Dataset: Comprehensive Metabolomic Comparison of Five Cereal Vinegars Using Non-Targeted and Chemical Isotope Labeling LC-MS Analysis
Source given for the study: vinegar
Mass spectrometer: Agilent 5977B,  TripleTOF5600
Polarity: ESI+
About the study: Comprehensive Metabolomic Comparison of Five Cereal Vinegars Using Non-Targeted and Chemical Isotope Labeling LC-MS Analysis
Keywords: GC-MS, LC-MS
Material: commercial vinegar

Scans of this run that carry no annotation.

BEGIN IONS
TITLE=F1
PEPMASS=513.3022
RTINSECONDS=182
72.083 2
84.082 8
129.103 16
191.024 2
228.168 2
241.120 1
263.102 2
284.121 1
289.060 1
301.153 8
349.082 4
368.210 2
368.233 3
378.218 1
396.220 4
400.215 6
414.230 31
421.109 2
467.302 3
478.255 4
496.278 2
513.300 100
END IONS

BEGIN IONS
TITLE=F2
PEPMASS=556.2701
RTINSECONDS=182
84.045 26
86.095 24
129.065 24
130.049 46
147.077 42
170.045 36
187.071 43
195.073 16
197.128 11
204.096 73
205.082 8
212.098 22
240.098 54
300.149 13
317.181 74
325.184 17
353.181 82
410.203 54
538.231 29
538.267 41
539.273 11
556.268 100
END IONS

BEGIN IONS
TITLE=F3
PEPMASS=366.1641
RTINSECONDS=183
70.069 51
120.084 44
132.099 12
136.080 18
152.031 19
160.082 13
169.058 40
169.136 13
178.047 14
190.052 14
192.075 49
207.107 15
211.060 29
230.136 31
238.105 8
245.028 16
279.128 25
321.134 100
325.029 27
330.052 37
330.103 37
349.154 9
END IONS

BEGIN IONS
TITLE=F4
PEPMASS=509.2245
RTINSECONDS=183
70.067 16
86.060 4
110.068 12
120.079 3
132.064 11
166.050 3
166.085 3
175.092 3
177.111 4
182.075 5
203.076 2
233.128 4
267.111 3
279.134 100
285.121 15
289.066 3
334.208 4
362.179 16
373.082 6
391.076 3
420.182 4
491.189 4
END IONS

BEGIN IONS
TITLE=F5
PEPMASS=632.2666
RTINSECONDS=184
70.067 7
136.074 3
155.081 9
169.062 7
182.077 3
186.088 3
193.098 3
239.100 4
252.090 2
290.142 2
297.118 17
335.092 5
336.154 100
394.174 5
423.193 3
434.164 4
446.198 3
451.194 13
614.267 5
632.264 24
END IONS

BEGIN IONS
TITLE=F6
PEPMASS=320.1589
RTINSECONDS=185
70.067 100
114.943 3
120.081 43
128.965 5
133.057 3
146.973 3
157.066 4
186.075 7
186.090 5
191.054 6
194.087 6
202.045 4
205.054 3
206.993 14
217.132 42
218.110 3
223.111 17
245.126 4
245.132 6
267.078 3
276.158 3
302.145 11
END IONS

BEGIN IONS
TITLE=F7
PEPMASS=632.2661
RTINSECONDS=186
70.066 5
84.046 2
101.068 2
155.082 8
169.063 5
182.080 4
186.083 2
239.100 7
280.078 2
297.118 14
336.155 100
349.148 4
383.196 3
394.175 3
423.200 3
424.184 2
451.195 17
518.277 9
569.234 3
614.200 4
614.251 3
615.233 3
END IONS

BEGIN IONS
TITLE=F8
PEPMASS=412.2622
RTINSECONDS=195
55.060 2
70.066 38
71.071 11
72.082 12
110.070 7
116.067 10
117.077 2
147.083 2
148.073 2
152.082 6
171.146 18
172.154 4
180.932 4
202.089 4
213.124 80
214.127 100
275.156 2
280.131 3
351.090 5
END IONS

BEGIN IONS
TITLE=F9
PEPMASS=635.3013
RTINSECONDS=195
70.068 8
136.074 17
143.117 13
162.094 4
171.113 33
197.124 7
207.115 10
231.099 83
235.149 5
242.145 47
261.121 4
261.155 6
329.137 4
360.194 10
377.209 19
377.228 16
394.156 24
405.214 33
405.233 9
465.196 5
617.285 12
635.294 100
END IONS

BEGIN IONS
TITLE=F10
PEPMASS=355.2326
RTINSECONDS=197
69.072 10
86.097 100
111.049 3
116.070 3
129.071 3
136.067 3
162.078 8
169.079 10
199.180 75
200.074 4
200.112 3
217.084 3
227.160 6
227.177 12
234.088 4
242.144 8
250.972 9
265.063 4
266.986 3
267.000 8
279.129 4
309.142 7
END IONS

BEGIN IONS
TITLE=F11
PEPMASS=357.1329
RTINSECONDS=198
56.965 3
70.067 3
86.097 4
97.991 18
116.070 6
138.021 23
150.024 3
152.038 37
154.052 19
157.130 2
171.110 4
173.083 5
198.044 100
216.046 3
216.056 7
258.074 2
269.100 4
269.117 6
315.126 4
357.137 30
END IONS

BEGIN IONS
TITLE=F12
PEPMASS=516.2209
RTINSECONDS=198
97.992 3
138.023 5
152.038 7
154.052 9
198.043 70
216.054 4
258.060 4
269.117 11
315.127 5
357.134 100
375.152 2
END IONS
